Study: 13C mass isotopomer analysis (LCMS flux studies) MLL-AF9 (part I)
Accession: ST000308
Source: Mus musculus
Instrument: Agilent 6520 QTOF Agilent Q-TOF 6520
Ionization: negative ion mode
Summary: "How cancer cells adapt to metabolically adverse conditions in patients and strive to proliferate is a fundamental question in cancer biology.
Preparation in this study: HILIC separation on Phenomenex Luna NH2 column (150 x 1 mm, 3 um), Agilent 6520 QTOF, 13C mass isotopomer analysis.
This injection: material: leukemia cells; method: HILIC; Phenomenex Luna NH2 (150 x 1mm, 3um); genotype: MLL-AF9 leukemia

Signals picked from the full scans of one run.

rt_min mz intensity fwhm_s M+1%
28.62 779.551 1.7e3 143 -
28.64 651.137 5.0e3 50 51
28.64 863.221 3.0e3 22 -
28.64 289.059 2.9e3 81 -
28.64 910.142 2.8e3 37 -
28.64 666.185 2.3e3 13 -
28.64 771.536 1.6e3 22 -
28.64 619.146 1.5e3 22 -
28.64 447.221 1.3e3 11 -
28.64 751.458 1.2e3 38 -
28.66 580.079 3.3e3 118 -
28.66 330.918 3.0e3 111 -
28.66 257.921 2.5e3 10 -
28.66 915.239 1.6e3 36 -
28.66 271.099 1.6e3 27 -
28.66 176.044 1.2e3 58 -
28.67 370.242 4.9e3 52 28
28.67 915.247 2.0e3 33 -
28.67 931.489 1.7e3 28 94
28.67 807.235 1.3e3 34 -
28.69 849.644 2.6e3 96 -
28.69 271.156 2.3e3 54 -
28.69 331.101 2.1e3 15 -
28.69 617.151 2.1e3 21 59
28.69 389.121 1.2e3 26 -
28.71 742.530 2.3e3 77 -
28.71 276.931 1.6e3 46 -
28.71 726.522 1.2e3 40 -
28.72 913.243 3.6e3 65 -
28.72 171.137 1.6e3 133 -
28.72 359.118 1.5e3 81 -
28.72 195.031 1.4e3 30 -
28.74 676.496 3.8e3 118 -
28.74 716.514 3.2e3 79 -
28.74 619.427 1.9e3 13 -
28.74 931.992 1.8e3 27 61
28.74 487.277 1.3e3 47 -
28.76 698.497 1.6e3 34 -
28.77 328.033 1.5e3 56 -
28.77 306.075 1.4e3 22 -
